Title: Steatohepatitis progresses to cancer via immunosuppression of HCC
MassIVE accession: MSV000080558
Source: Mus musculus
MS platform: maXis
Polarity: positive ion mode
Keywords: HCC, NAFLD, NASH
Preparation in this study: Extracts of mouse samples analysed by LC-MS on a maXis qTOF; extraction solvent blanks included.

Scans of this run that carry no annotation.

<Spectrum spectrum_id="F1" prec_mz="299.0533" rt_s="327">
<Mz>123.0064 225.0573 227.1367 241.0520 245.1420 252.1484 254.2148 269.0484 287.0874 299.0494</Mz>
<int>0.08 0.07 0.07 0.06 0.07 0.07 0.07 0.12 0.07 1.00</int>
</Spectrum>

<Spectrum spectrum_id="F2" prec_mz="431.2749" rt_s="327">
<Mz>149.0588 167.0416 227.1830 355.2592 368.1901 371.2651 413.1976 413.3067 429.2989 431.2767</Mz>
<int>0.11 0.12 0.10 0.11 0.11 0.09 0.13 0.12 0.21 1.00</int>
</Spectrum>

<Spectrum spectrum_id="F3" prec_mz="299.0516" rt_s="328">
<Mz>133.0975 158.0419 180.0978 248.1415 248.2900 261.1602 266.1133 277.1194 284.1463 299.0509</Mz>
<int>0.12 0.13 0.16 0.20 0.13 0.12 0.16 0.11 0.16 1.00</int>
</Spectrum>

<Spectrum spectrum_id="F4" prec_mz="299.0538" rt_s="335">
<Mz>105.0560 109.1005 111.0149 133.0984 161.1328 261.2186 279.2274 281.1152 296.6809 299.0553</Mz>
<int>0.07 0.08 0.07 0.10 0.08 0.09 0.12 0.08 0.14 1.00</int>
</Spectrum>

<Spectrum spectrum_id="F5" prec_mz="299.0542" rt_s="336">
<Mz>85.0643 139.0802 161.1315 175.1127 238.1574 267.1220 279.2381 281.2375 295.0860 299.0529</Mz>
<int>0.21 0.11 0.09 0.09 0.09 0.11 0.10 0.09 0.09 1.00</int>
</Spectrum>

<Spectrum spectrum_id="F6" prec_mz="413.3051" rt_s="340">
<Mz>118.0843 125.0963 135.1151 162.1368 163.1124 203.1048 411.2256 411.2649 411.3271 413.3035</Mz>
<int>0.09 0.07 0.12 0.11 0.07 0.11 0.08 0.10 0.09 1.00</int>
</Spectrum>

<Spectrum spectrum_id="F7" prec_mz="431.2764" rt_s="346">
<Mz>107.0823 149.1345 287.2195 394.2133 395.2903 411.2911 413.3052 429.2599 429.2953 431.2778</Mz>
<int>0.04 0.03 0.05 0.03 0.05 0.04 0.11 0.07 0.06 1.00</int>
</Spectrum>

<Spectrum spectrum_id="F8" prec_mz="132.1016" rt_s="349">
<Mz>86.0971 107.0140 113.9596 118.9846 132.1038</Mz>
<int>1.00 0.07 0.04 0.07 0.62</int>
</Spectrum>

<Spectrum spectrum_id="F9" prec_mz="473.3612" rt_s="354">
<Mz>107.0860 147.1146 149.1305 159.1152 187.1456 189.1633 437.3417 438.3060 471.3092 473.3553</Mz>
<int>0.44 0.39 0.49 0.56 0.64 0.43 0.51 0.33 0.35 1.00</int>
</Spectrum>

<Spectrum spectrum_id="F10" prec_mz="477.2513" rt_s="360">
<Mz>177.1626 431.2311 432.2511 439.3141 449.2580 450.2658 457.2891 474.3596 475.3670 477.2511</Mz>
<int>0.13 0.23 0.18 0.19 1.00 0.17 0.13 0.22 0.14 0.24</int>
</Spectrum>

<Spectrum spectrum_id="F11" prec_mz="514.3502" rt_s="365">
<Mz>251.1981 431.2482 449.2560 465.2507 467.2712 484.3431 485.3388 495.2600 512.3373 514.3516</Mz>
<int>0.03 0.03 0.06 0.04 0.04 0.06 0.03 0.05 0.15 1.00</int>
</Spectrum>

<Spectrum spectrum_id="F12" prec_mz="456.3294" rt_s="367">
<Mz>85.0302 109.1075 121.1031 135.1157 149.1358 178.1326 233.1515 317.2168 439.3475 456.3334</Mz>
<int>0.21 0.21 0.15 0.28 0.18 0.16 0.13 0.16 0.24 1.00</int>
</Spectrum>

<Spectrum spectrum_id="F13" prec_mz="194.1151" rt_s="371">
<Mz>89.0573 121.1089 135.0454 151.0860 160.0462 170.9442 190.0471 194.1156</Mz>
<int>0.05 0.11 0.26 0.10 0.11 0.11 0.12 1.00</int>
</Spectrum>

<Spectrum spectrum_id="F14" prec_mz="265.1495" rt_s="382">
<Mz>83.0826 118.0758 150.0585 171.0816 173.1297 179.0445 183.0886 187.0057 192.9972 227.1389</Mz>
<int>0.63 0.61 1.00 0.71 0.66 0.87 0.97 0.92 0.74 0.97</int>
</Spectrum>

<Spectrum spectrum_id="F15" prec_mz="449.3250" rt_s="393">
<Mz>179.1068 253.1959 271.2040 283.2410 285.2438 289.2178 290.2184 431.3166 447.2393 449.3284</Mz>
<int>0.20 0.38 0.41 0.23 0.25 0.70 0.21 0.17 0.33 1.00</int>
</Spectrum>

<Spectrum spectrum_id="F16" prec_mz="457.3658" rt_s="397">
<Mz>159.1163 191.1780 201.1609 203.1789 205.1576 233.1853 421.3448 439.3573 455.3503 457.3688</Mz>
<int>0.26 0.66 0.25 0.53 0.31 0.30 0.33 0.50 1.00 0.68</int>
</Spectrum>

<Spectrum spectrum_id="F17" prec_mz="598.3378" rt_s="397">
<Mz>162.0547 163.0595 190.0495 208.0588 209.0612 355.2613 356.2655 357.2785 547.3198 595.3567</Mz>
<int>1.00 0.15 0.32 0.88 0.24 0.43 0.15 0.08 0.08 0.11</int>
</Spectrum>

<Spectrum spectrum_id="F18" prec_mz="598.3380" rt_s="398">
<Mz>162.0544 163.0590 185.1279 190.0492 208.0575 209.0604 273.0437 355.2700 356.2638 575.3318</Mz>
<int>0.43 0.10 0.09 0.11 1.00 0.11 0.06 0.22 0.09 0.24</int>
</Spectrum>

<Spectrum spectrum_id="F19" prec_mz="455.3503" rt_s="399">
<Mz>119.0890 135.1150 175.1485 189.1638 191.1795 201.1632 205.1590 247.1681 437.3406 455.3534</Mz>
<int>0.17 0.24 0.23 0.22 0.19 0.21 0.23 0.19 0.29 1.00</int>
</Spectrum>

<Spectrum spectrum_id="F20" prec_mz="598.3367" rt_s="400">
<Mz>162.0538 163.0585 190.0477 208.0594 209.0620 213.1627 355.2608 356.2693 575.3097 577.3170</Mz>
<int>0.47 0.10 0.18 1.00 0.18 0.06 0.46 0.07 0.08 0.07</int>
</Spectrum>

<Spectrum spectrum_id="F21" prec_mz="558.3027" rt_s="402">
<Mz>140.0728 156.0776 158.0793 176.0919 285.2420 313.2063 504.2754 505.2747 556.4376 558.3040</Mz>
<int>0.21 0.15 0.52 0.31 1.00 0.16 0.31 0.22 0.15 0.88</int>
</Spectrum>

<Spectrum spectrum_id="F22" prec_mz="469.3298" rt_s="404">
<Mz>95.0844 175.1454 184.0727 201.1616 275.1628 285.2361 440.3204 451.3139 452.3162 469.3269</Mz>
<int>0.19 0.17 0.19 0.19 0.26 0.26 0.18 0.21 0.23 1.00</int>
</Spectrum>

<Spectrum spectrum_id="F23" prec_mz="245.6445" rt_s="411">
<Mz>124.0862 135.1156 147.0603 189.0834 197.0996 225.1309 226.1503 233.1270 234.1357 243.1396</Mz>
<int>0.28 0.21 0.28 0.15 0.19 1.00 0.15 0.25 0.61 0.34</int>
</Spectrum>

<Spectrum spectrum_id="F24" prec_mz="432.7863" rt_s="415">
<Mz>247.1684 357.2787 358.2733 395.2254 403.2697 412.2717 412.7712 413.2344 421.2775 431.2449</Mz>
<int>0.18 1.00 0.17 0.28 0.25 0.52 0.25 0.55 0.65 0.72</int>
</Spectrum>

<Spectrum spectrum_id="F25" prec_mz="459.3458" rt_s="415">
<Mz>159.1152 177.1653 187.1451 415.2812 423.3253 425.3359 441.3360 442.3423 443.3467 459.3511</Mz>
<int>0.67 0.52 0.56 0.54 0.54 0.63 1.00 0.68 0.64 0.90</int>
</Spectrum>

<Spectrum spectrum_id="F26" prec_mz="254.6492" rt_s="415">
<Mz>83.0902 95.0875 109.1033 171.0830 225.1317 233.1327 234.1375 237.1419 245.8671 246.1471</Mz>
<int>0.15 0.17 0.16 0.22 0.83 0.30 1.00 0.19 0.21 0.38</int>
</Spectrum>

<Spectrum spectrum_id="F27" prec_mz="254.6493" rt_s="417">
<Mz>136.0427 143.0595 170.0741 197.1033 216.1058 225.1312 233.1302 234.1341 239.1466 246.1491</Mz>
<int>0.12 0.10 0.28 0.10 0.10 1.00 0.26 0.40 0.17 0.20</int>
</Spectrum>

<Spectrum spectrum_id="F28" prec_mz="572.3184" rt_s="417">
<Mz>140.0724 158.0809 176.0894 294.0694 299.2561 300.2609 518.2905 569.2693 570.2839 572.3209</Mz>
<int>0.21 0.45 0.20 0.14 0.98 0.22 0.55 0.24 0.17 1.00</int>
</Spectrum>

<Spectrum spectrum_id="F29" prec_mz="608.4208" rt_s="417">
<Mz>357.2770 358.2787 413.2350 429.2324 431.2429 449.2554 450.2561 467.2695 599.4050 608.4208</Mz>
<int>0.86 0.29 0.31 0.11 0.31 0.46 0.18 0.17 0.12 1.00</int>
</Spectrum>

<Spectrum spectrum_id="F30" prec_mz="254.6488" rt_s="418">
<Mz>93.0716 178.0921 201.1623 219.0526 225.1322 229.0774 233.1269 234.1342 243.1450 246.1448</Mz>
<int>0.28 0.34 0.26 0.33 1.00 0.32 0.55 0.94 0.28 0.96</int>
</Spectrum>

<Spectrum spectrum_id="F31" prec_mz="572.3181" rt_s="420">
<Mz>140.0711 158.0822 176.0913 220.0377 299.2554 300.2605 518.2842 554.3123 569.2691 572.3154</Mz>
<int>0.16 0.26 0.21 0.13 0.93 0.15 0.55 0.12 0.11 1.00</int>
</Spectrum>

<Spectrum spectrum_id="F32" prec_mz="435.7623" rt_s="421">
<Mz>154.9398 155.0094 268.2610 299.2567 357.2746 358.2771 379.2254 421.7840 422.2647 435.7641</Mz>
<int>0.07 0.06 0.10 1.00 0.10 0.09 0.08 0.07 0.10 0.28</int>
</Spectrum>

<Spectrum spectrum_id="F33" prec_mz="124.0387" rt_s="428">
<Mz>78.0335 124.0393</Mz>
<int>0.05 1.00</int>
</Spectrum>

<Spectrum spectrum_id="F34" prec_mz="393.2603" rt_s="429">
<Mz>85.0283 110.0750 123.0464 156.0723 157.0981 168.0843 288.1890 292.1991 391.2448 393.2589</Mz>
<int>0.03 0.04 0.04 0.12 0.05 0.06 0.05 0.04 0.54 1.00</int>
</Spectrum>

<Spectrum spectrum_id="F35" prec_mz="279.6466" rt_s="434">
<Mz>81.0718 88.0375 124.9984 154.9382 161.1295 184.0751 228.9789 235.1728 240.0910 258.1281</Mz>
<int>0.45 0.30 1.00 0.32 0.29 0.34 0.25 0.27 0.39 0.42</int>
</Spectrum>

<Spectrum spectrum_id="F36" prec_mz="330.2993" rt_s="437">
<Mz>95.0853 207.1273 221.0979 261.1133 277.1073 282.2838 298.1494 312.2805 315.2288 330.3020</Mz>
<int>0.37 0.17 0.20 0.22 0.22 0.23 0.21 0.21 0.19 1.00</int>
</Spectrum>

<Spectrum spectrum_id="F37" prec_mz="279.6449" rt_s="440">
<Mz>104.1081 112.9914 125.0005 130.9991 136.9312 154.9444 167.0419 184.0736 228.9745 240.0925</Mz>
<int>0.25 0.28 0.17 0.28 0.17 0.32 0.20 1.00 0.28 0.17</int>
</Spectrum>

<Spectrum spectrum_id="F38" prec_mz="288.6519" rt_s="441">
<Mz>95.0859 143.0885 184.0748 192.0274 211.1087 233.0785 237.9916 243.9527 255.9954 274.0174</Mz>
<int>0.53 0.41 1.00 0.40 0.40 0.43 0.54 0.40 0.48 0.47</int>
</Spectrum>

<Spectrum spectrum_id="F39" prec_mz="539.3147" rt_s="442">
<Mz>86.0970 104.1078 146.9832 184.0735 337.2728 483.2476 484.2496 497.3597 502.3254 539.3147</Mz>
<int>0.13 0.58 0.11 0.10 0.16 1.00 0.22 0.13 0.11 0.54</int>
</Spectrum>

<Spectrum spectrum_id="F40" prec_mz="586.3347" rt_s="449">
<Mz>140.0721 158.0804 176.0914 220.0359 313.2711 314.2755 514.2876 532.3022 533.3084 586.3375</Mz>
<int>0.17 0.36 0.37 0.11 0.99 0.21 0.16 0.51 0.16 1.00</int>
</Spectrum>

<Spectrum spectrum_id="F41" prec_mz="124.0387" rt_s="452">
<Mz>121.0080 124.0399</Mz>
<int>0.08 1.00</int>
</Spectrum>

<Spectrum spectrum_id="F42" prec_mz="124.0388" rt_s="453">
<Mz>113.9646 124.0386</Mz>
<int>0.03 1.00</int>
</Spectrum>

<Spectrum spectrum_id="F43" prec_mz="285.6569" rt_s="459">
<Mz>136.9303 166.0627 172.9525 178.7906 184.0792 192.9543 196.0846 198.9681 268.1522 277.1588</Mz>
<int>0.64 0.35 0.57 0.41 1.00 0.38 0.43 0.65 0.51 0.47</int>
</Spectrum>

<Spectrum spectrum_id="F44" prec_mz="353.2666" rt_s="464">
<Mz>98.9743 99.0811 123.0428 261.2166 263.2333 279.2314 333.2427 351.2522 351.2769 353.2631</Mz>
<int>0.15 0.21 0.22 0.29 0.18 0.26 0.45 0.40 0.31 1.00</int>
</Spectrum>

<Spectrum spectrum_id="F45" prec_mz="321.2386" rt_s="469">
<Mz>121.1010 151.1110 235.2049 255.1300 276.2684 285.1123 291.1833 303.2297 319.1149 321.2425</Mz>
<int>0.08 0.06 0.04 0.06 0.05 0.05 0.09 0.06 0.05 1.00</int>
</Spectrum>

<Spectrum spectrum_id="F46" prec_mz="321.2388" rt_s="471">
<Mz>131.0056 197.1111 211.0507 268.1760 276.2742 286.1512 298.1185 306.3081 319.2205 321.2361</Mz>
<int>0.10 0.10 0.13 0.10 0.08 0.15 0.08 0.08 0.09 1.00</int>
</Spectrum>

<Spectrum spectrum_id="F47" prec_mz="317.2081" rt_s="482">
<Mz>107.0876 161.1330 209.0692 210.9757 221.0737 261.1009 297.0245 298.1935 306.1860 317.2068</Mz>
<int>0.09 0.08 0.08 0.07 0.07 0.09 0.08 0.10 0.07 1.00</int>
</Spectrum>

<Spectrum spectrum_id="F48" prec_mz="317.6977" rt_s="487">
<Mz>223.1350 246.1354 264.1568 270.1724 274.1620 303.6834 304.1949 306.1896 306.6896 315.1924</Mz>
<int>0.14 0.17 0.19 0.16 0.18 0.19 0.39 1.00 0.30 0.44</int>
</Spectrum>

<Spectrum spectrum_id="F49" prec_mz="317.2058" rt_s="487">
<Mz>95.0881 260.1227 266.1661 294.6833 304.1771 306.1486 306.1886 315.1628 315.6931 317.2097</Mz>
<int>0.18 0.14 0.16 0.40 0.15 0.14 0.63 0.20 0.43 1.00</int>
</Spectrum>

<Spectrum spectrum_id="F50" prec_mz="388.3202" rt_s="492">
<Mz>81.0753 88.1130 131.0864 159.1139 202.1287 215.1510 262.2226 304.2589 350.3858 386.3191</Mz>
<int>0.20 1.00 0.28 0.23 0.18 0.17 0.21 0.22 0.19 0.17</int>
</Spectrum>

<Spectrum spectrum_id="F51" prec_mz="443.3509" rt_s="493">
<Mz>121.1025 175.1468 187.1492 219.1741 367.3026 423.3596 425.3426 441.2271 441.3192 443.3445</Mz>
<int>0.25 0.25 0.17 0.20 0.20 0.20 0.48 1.00 1.00 0.97</int>
</Spectrum>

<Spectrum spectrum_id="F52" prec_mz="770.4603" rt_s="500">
<Mz>145.0604 274.1045 445.3574 520.3889 623.3965 624.4137 678.4354 752.4512 753.4584 770.4578</Mz>
<int>0.78 0.33 0.36 0.44 0.55 0.47 0.27 0.75 0.38 1.00</int>
</Spectrum>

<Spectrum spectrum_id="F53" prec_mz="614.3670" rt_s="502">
<Mz>140.0684 158.0799 176.0886 319.2263 341.3038 342.3080 560.3344 561.3332 578.3492 614.3655</Mz>
<int>0.18 0.14 0.20 0.35 0.64 0.11 0.37 0.20 0.10 1.00</int>
</Spectrum>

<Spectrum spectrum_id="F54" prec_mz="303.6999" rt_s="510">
<Mz>147.1135 179.0570 233.1582 251.1628 291.1676 292.1915 292.6954 293.1972 299.6736 301.6969</Mz>
<int>0.10 0.11 0.12 0.15 0.23 1.00 0.44 0.11 0.18 0.11</int>
</Spectrum>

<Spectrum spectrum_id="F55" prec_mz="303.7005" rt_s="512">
<Mz>104.1079 109.0996 184.0759 192.9566 281.1865 291.1692 292.1905 292.6932 299.6720 301.1972</Mz>
<int>0.16 0.14 0.19 0.11 0.19 0.38 1.00 0.67 0.45 0.12</int>
</Spectrum>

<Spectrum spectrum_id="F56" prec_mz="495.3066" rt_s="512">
<Mz>98.9849 140.0763 155.0093 173.0187 179.1763 229.0458 230.0507 327.2864 421.2654 495.3094</Mz>
<int>0.31 0.08 1.00 0.47 0.08 0.66 0.13 0.09 0.07 0.92</int>
</Spectrum>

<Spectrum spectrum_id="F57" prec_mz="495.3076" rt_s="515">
<Mz>95.0897 98.9827 121.1007 155.0102 173.0180 229.0456 247.0565 327.2837 492.3507 495.3121</Mz>
<int>0.10 0.14 0.14 1.00 0.28 0.79 0.28 0.13 0.12 0.89</int>
</Spectrum>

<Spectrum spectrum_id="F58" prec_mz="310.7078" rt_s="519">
<Mz>231.1553 240.1613 241.1592 249.1669 287.6930 299.2007 299.7011 300.2004 308.2040 308.7144</Mz>
<int>0.31 0.87 0.15 0.47 0.17 1.00 0.52 0.24 0.16 0.16</int>
</Spectrum>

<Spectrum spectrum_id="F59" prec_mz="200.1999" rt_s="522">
<Mz>166.9898 171.6033 200.2021</Mz>
<int>0.05 0.05 1.00</int>
</Spectrum>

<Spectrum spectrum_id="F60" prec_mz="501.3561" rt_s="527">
<Mz>127.0359 312.3314 327.2899 441.3799 479.2502 487.8588 498.2908 499.3214 499.3733 501.3563</Mz>
<int>0.04 0.03 0.07 0.04 0.03 0.03 0.03 0.09 0.13 1.00</int>
</Spectrum>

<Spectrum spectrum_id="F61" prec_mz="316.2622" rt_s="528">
<Mz>91.0575 100.0737 107.0863 147.1165 175.1500 180.1329 267.2083 304.1914 304.7020 316.2663</Mz>
<int>0.16 0.14 0.23 0.29 0.28 0.14 0.20 0.24 0.19 1.00</int>
</Spectrum>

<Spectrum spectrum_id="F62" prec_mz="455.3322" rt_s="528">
<Mz>81.0692 115.0368 128.1097 145.1320 159.1089 217.1526 217.1750 425.2957 453.3390 455.3349</Mz>
<int>0.11 0.25 0.07 0.15 0.10 0.07 0.09 0.07 0.08 1.00</int>
</Spectrum>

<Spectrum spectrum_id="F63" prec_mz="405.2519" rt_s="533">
<Mz>188.1002 203.1153 332.1650 333.1554 334.1688 347.1736 349.1906 350.1906 388.2232 405.2524</Mz>
<int>0.21 0.30 0.10 0.11 0.10 0.08 0.40 0.09 0.10 1.00</int>
</Spectrum>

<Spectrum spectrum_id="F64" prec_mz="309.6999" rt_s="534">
<Mz>239.1551 248.1630 266.1696 286.6836 298.1913 298.6929 299.1971 299.6991 307.1922 307.7000</Mz>
<int>0.51 0.33 0.16 0.48 1.00 0.43 0.25 0.18 0.26 0.23</int>
</Spectrum>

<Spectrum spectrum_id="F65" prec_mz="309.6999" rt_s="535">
<Mz>187.1433 230.1491 239.1558 248.1595 257.1665 286.6828 295.6853 298.1904 298.6917 307.1984</Mz>
<int>0.11 0.12 0.22 0.36 0.17 0.12 0.18 1.00 0.27 0.10</int>
</Spectrum>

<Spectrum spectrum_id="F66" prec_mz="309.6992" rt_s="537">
<Mz>239.1543 248.1540 266.1703 286.6836 291.1732 295.6892 296.1926 298.1927 298.6940 307.1962</Mz>
<int>0.60 0.24 0.26 0.25 0.25 0.24 0.34 1.00 0.78 0.41</int>
</Spectrum>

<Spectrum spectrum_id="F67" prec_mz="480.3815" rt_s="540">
<Mz>95.0869 135.1139 161.1305 201.1613 219.1711 245.1899 381.3175 421.3408 439.3560 440.3616</Mz>
<int>0.05 0.06 0.10 0.05 0.09 0.14 0.08 0.10 1.00 0.19</int>
</Spectrum>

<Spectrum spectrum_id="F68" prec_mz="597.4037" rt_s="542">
<Mz>123.0423 147.0422 193.0617 403.3545 404.3574 421.3667 422.3692 487.3778 543.3701 597.4095</Mz>
<int>0.38 0.34 0.22 0.70 0.23 1.00 0.40 0.26 0.22 0.33</int>
</Spectrum>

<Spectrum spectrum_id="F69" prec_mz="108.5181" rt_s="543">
<Mz>87.0058 93.0200 96.0091 98.0137</Mz>
<int>1.00 0.39 0.86 0.17</int>
</Spectrum>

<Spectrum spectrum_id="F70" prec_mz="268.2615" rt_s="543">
<Mz>111.1195 131.9696 139.1113 143.1217 155.1801 198.1889 207.1046 247.1298 248.1180 268.2587</Mz>
<int>0.07 0.08 0.08 0.09 0.10 0.08 0.08 0.13 0.09 1.00</int>
</Spectrum>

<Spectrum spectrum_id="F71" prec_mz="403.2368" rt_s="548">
<Mz>174.0889 188.1053 202.1214 213.1129 228.1364 345.1584 347.1718 373.1894 388.2119 403.2366</Mz>
<int>0.06 0.15 0.07 0.04 0.15 0.04 0.04 0.13 0.06 1.00</int>
</Spectrum>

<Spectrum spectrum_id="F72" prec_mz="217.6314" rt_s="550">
<Mz>79.0590 81.0707 95.0838 130.9940 149.0123 163.1438 167.0187 195.1100 197.1178 206.1236</Mz>
<int>0.13 0.13 0.12 0.25 0.47 0.12 0.46 0.13 0.82 1.00</int>
</Spectrum>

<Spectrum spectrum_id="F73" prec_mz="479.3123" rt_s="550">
<Mz>147.1153 308.3328 309.3307 327.1880 390.2822 439.3553 440.3561 463.3195 477.2735 479.3114</Mz>
<int>0.04 0.13 0.07 0.07 0.04 0.06 0.06 0.04 0.04 1.00</int>
</Spectrum>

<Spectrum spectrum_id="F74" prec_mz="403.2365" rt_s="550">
<Mz>174.0916 188.1057 202.1239 216.1345 228.1380 347.1745 373.1899 388.2136 401.2657 403.2379</Mz>
<int>0.06 0.14 0.06 0.03 0.13 0.06 0.08 0.05 0.21 1.00</int>
</Spectrum>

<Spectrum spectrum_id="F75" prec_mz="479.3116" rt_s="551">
<Mz>97.0969 226.1541 308.3275 418.8792 439.3565 461.3029 476.3440 477.2527 477.3147 479.3145</Mz>
<int>0.03 0.04 0.04 0.03 0.05 0.04 0.03 0.03 0.06 1.00</int>
</Spectrum>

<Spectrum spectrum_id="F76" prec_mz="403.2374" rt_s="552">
<Mz>174.0942 188.1061 202.1193 213.1132 228.1372 229.1371 373.1892 388.2102 401.2640 403.2360</Mz>
<int>0.12 0.21 0.10 0.08 0.20 0.08 0.22 0.12 0.46 1.00</int>
</Spectrum>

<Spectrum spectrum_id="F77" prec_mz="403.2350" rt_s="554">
<Mz>173.0835 174.0912 188.1053 212.1057 228.1367 345.1553 373.1908 388.2080 401.2661 403.2384</Mz>
<int>0.13 0.10 0.27 0.08 0.30 0.11 0.23 0.15 0.19 1.00</int>
</Spectrum>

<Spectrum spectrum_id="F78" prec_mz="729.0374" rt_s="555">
<Mz>337.2022 374.2575 374.7600 377.2645 378.2676 551.3985 551.8990 552.4005</Mz>
<int>0.06 0.32 0.15 1.00 0.18 0.21 0.15 0.06</int>
</Spectrum>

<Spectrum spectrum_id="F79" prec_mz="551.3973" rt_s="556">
<Mz>131.0028 149.0117 184.0715 206.1231 243.1420 337.2025 374.2577 374.7578 375.2621 551.3936</Mz>
<int>0.08 0.07 0.09 0.10 0.09 0.30 1.00 0.36 0.10 0.13</int>
</Spectrum>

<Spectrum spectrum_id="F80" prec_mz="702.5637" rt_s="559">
<Mz>184.0742 347.2560 348.2850 349.2890 374.2611 377.2648 378.2656 379.2711 699.4330 699.5097</Mz>
<int>0.16 0.06 1.00 0.15 0.05 0.40 0.06 0.03 0.03 0.05</int>
</Spectrum>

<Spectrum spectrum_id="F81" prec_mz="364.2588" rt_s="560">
<Mz>105.0728 109.0880 233.0917 251.1092 271.1993 317.1813 354.1250 362.2254 362.3166 364.2581</Mz>
<int>0.13 0.13 0.14 0.13 0.14 0.30 0.14 0.16 0.23 1.00</int>
</Spectrum>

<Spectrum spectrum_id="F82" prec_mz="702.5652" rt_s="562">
<Mz>184.0730 229.1562 347.1937 348.2845 349.2903 377.2189 377.2632 378.2674 699.2950 700.4888</Mz>
<int>0.32 0.11 0.08 1.00 0.19 0.06 0.45 0.14 0.07 0.08</int>
</Spectrum>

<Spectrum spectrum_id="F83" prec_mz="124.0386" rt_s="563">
<Mz>123.0544 123.0917 124.0394 124.0868</Mz>
<int>0.05 0.18 1.00 0.67</int>
</Spectrum>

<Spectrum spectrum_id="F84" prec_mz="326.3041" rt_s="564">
<Mz>83.0870 95.0848 119.0922 121.1026 123.1225 265.2513 301.1914 308.2894 309.2908 326.3063</Mz>
<int>0.10 0.15 0.10 0.24 0.17 0.22 0.10 0.19 0.18 1.00</int>
</Spectrum>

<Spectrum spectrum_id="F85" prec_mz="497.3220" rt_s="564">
<Mz>97.1039 98.9859 140.0671 155.0084 173.0204 229.0465 341.3124 423.2799 495.3011 497.3253</Mz>
<int>0.08 0.23 0.26 1.00 0.12 0.56 0.09 0.11 0.08 0.60</int>
</Spectrum>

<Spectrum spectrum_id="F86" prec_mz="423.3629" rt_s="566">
<Mz>149.0131 149.1325 175.1512 201.1634 243.2094 374.7544 395.3611 409.2034 421.2993 423.3584</Mz>
<int>0.17 0.13 0.18 0.25 0.16 0.19 0.13 0.13 0.23 1.00</int>
</Spectrum>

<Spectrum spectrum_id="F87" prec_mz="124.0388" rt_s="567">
<Mz>78.0341 124.0372</Mz>
<int>0.04 1.00</int>
</Spectrum>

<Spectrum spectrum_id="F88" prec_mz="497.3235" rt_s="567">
<Mz>98.9847 137.0580 140.0675 155.0089 173.0176 229.0467 423.2878 494.5739 495.3478 497.3264</Mz>
<int>0.30 0.11 0.11 1.00 0.38 0.97 0.12 0.11 0.16 0.78</int>
</Spectrum>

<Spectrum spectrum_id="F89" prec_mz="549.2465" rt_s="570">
<Mz>104.1076 125.0019 131.0668 184.0719 405.2094 433.1953 447.2156 521.2549 546.3988 549.2499</Mz>
<int>0.05 0.06 0.07 0.44 0.05 0.04 0.04 0.07 0.06 1.00</int>
</Spectrum>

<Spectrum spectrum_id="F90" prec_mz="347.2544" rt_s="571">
<Mz>123.1145 142.1246 147.1199 174.1215 269.1658 279.1215 287.8251 308.9529 331.2868 347.2546</Mz>
<int>0.09 0.08 0.08 0.07 0.10 0.07 0.09 0.07 0.08 1.00</int>
</Spectrum>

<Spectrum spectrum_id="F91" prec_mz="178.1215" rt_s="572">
<Mz>79.0588 119.0503 123.1151 151.1492 161.9617 168.0943 178.1187</Mz>
<int>0.19 0.29 0.15 0.09 0.18 0.16 1.00</int>
</Spectrum>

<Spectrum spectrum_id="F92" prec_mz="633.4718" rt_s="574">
<Mz>179.1444 213.1659 319.2191 337.2345 337.3092 338.2390 348.2538 596.5007 631.4562 633.4698</Mz>
<int>0.06 0.06 0.07 0.45 0.06 0.09 0.05 0.06 0.14 1.00</int>
</Spectrum>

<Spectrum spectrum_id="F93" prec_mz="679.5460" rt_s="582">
<Mz>349.2705 350.2707 353.2647 354.2684 677.4831</Mz>
<int>0.53 0.15 1.00 0.11 0.03</int>
</Spectrum>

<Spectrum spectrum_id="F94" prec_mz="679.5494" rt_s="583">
<Mz>349.2701 350.2686 353.2650 354.2678 513.4011 515.8973 677.4932</Mz>
<int>0.71 0.19 1.00 0.14 0.06 0.05 0.04</int>
</Spectrum>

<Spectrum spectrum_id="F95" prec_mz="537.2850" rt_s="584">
<Mz>104.1076 142.0279 184.0710 407.2160 411.3615 422.2428 437.2672 509.2925 535.2940 537.2833</Mz>
<int>0.08 0.12 0.11 0.07 0.09 0.08 0.16 0.16 0.07 1.00</int>
</Spectrum>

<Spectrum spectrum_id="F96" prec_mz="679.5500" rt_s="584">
<Mz>98.0930 158.0816 349.2695 350.2744 351.2826 353.2668 354.2690 515.4041 677.4376 677.4991</Mz>
<int>0.04 0.04 0.65 0.12 0.07 1.00 0.16 0.05 0.05 0.29</int>
</Spectrum>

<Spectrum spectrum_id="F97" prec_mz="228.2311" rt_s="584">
<Mz>82.0742 83.0855 85.1013 90.9752 109.0983 164.9880 203.1812 210.2186 212.1309 228.2335</Mz>
<int>0.06 0.11 0.05 0.06 0.08 0.08 0.06 0.06 0.06 1.00</int>
</Spectrum>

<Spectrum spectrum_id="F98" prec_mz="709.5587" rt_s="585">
<Mz>349.2696 350.2752 353.2653 354.2697 379.2795 380.2877 381.2827 383.1676 541.9093 707.5133</Mz>
<int>0.08 0.07 1.00 0.26 0.71 0.13 0.05 0.08 0.05 0.04</int>
</Spectrum>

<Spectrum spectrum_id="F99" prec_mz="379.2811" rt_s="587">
<Mz>107.0832 112.0271 165.0555 270.1800 335.1695 339.2180 376.7693 377.2671 377.3112 379.2790</Mz>
<int>0.02 0.06 0.02 0.04 0.02 0.04 0.07 0.16 0.03 1.00</int>
</Spectrum>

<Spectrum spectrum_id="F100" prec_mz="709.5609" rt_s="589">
<Mz>353.2642 354.2676 379.2795 380.2845</Mz>
<int>1.00 0.26 0.92 0.22</int>
</Spectrum>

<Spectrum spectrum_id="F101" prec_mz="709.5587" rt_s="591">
<Mz>349.2679 350.2736 353.2647 354.2681 379.2804 380.2830</Mz>
<int>0.08 0.06 0.76 0.13 1.00 0.22</int>
</Spectrum>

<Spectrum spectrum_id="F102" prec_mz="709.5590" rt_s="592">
<Mz>349.2703 350.2727 353.2642 354.2669 379.2807 380.2840</Mz>
<int>0.13 0.09 0.45 0.07 1.00 0.23</int>
</Spectrum>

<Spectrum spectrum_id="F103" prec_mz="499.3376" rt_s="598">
<Mz>140.0671 218.1204 229.0468 242.1157 372.2147 373.2124 484.3092 497.2761 497.3603 499.3439</Mz>
<int>0.46 0.13 0.16 0.13 1.00 0.13 0.17 0.44 0.36 0.64</int>
</Spectrum>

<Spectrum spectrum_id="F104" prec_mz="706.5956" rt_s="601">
<Mz>184.0722 349.2684 350.3015 351.3044 352.3033 379.2806 380.2840 703.5715 704.5751</Mz>
<int>0.27 0.10 1.00 0.17 0.03 0.52 0.11 0.07 0.05</int>
</Spectrum>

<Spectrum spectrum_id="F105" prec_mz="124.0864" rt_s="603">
<Mz>122.0599 124.0865</Mz>
<int>0.03 1.00</int>
</Spectrum>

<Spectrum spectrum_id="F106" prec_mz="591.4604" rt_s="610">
<Mz>293.2075 321.2376 433.2396 460.2249 461.2246 505.2153 519.2484 533.2476 534.2609 591.4578</Mz>
<int>0.06 0.06 0.04 0.06 0.03 0.05 0.03 0.06 0.05 1.00</int>
</Spectrum>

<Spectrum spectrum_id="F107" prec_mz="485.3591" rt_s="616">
<Mz>204.1390 333.9438 423.3617 454.3401 472.8616 482.3177 482.3717 483.3017 483.3820 485.3595</Mz>
<int>0.01 0.01 0.02 0.01 0.01 0.01 0.02 0.02 0.10 1.00</int>
</Spectrum>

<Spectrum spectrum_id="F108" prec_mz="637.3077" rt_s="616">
<Mz>147.1147 337.0214 338.0291 393.0839 525.1805 581.2414 582.2510 634.4836 635.4875 637.3064</Mz>
<int>0.06 0.30 0.06 0.35 0.16 0.68 0.17 0.13 0.10 1.00</int>
</Spectrum>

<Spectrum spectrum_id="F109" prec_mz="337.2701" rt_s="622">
<Mz>129.0936 163.1477 257.2535 294.7792 305.2399 331.2076 335.1036 335.2596 335.2868 337.2708</Mz>
<int>0.02 0.02 0.02 0.02 0.02 0.02 0.03 0.02 0.02 1.00</int>
</Spectrum>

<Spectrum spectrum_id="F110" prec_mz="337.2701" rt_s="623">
<Mz>123.1196 161.1151 211.0648 223.2103 257.2410 294.2350 295.2336 331.2157 335.2814 337.2690</Mz>
<int>0.03 0.03 0.04 0.03 0.03 0.03 0.04 0.03 0.04 1.00</int>
</Spectrum>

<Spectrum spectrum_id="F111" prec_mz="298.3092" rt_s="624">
<Mz>95.0862 97.1088 153.1263 228.2320 229.2312 239.2309 257.2469 262.2206 282.2832 298.3112</Mz>
<int>0.04 0.03 0.03 0.12 0.04 0.04 0.12 0.03 0.04 1.00</int>
</Spectrum>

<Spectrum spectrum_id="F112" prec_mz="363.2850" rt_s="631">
<Mz>153.0233 174.9005 193.1267 268.0489 299.1615 301.1810 328.3898 361.2395 361.3010 363.2802</Mz>
<int>0.09 0.06 0.07 0.11 0.08 0.07 0.11 0.16 0.09 1.00</int>
</Spectrum>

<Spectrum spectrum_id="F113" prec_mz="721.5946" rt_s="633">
<Mz>363.2848 364.2894 365.3008 366.3081 381.2968 719.5517</Mz>
<int>1.00 0.28 0.39 0.10 0.19 0.03</int>
</Spectrum>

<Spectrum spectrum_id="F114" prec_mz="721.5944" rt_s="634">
<Mz>363.2857 364.2901 365.3003 381.2949</Mz>
<int>1.00 0.23 0.17 0.19</int>
</Spectrum>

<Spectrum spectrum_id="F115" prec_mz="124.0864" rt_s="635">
<Mz>82.0650 124.0869</Mz>
<int>0.04 1.00</int>
</Spectrum>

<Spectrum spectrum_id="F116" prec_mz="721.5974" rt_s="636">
<Mz>363.2864 364.2925 365.3006 366.3143 380.2795 381.2924 382.2997 718.5147 719.4738 719.5623</Mz>
<int>1.00 0.19 0.24 0.06 0.05 0.30 0.09 0.08 0.05 0.05</int>
</Spectrum>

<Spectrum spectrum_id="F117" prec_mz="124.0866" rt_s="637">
<Mz>115.9645 124.0857</Mz>
<int>0.03 1.00</int>
</Spectrum>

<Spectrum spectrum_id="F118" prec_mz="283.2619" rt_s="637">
<Mz>83.0906 129.0926 137.1300 141.8701 153.1253 154.1329 171.1359 191.1785 248.2412 265.2489</Mz>
<int>0.28 0.40 0.59 0.36 0.30 0.33 0.45 0.53 0.30 1.00</int>
</Spectrum>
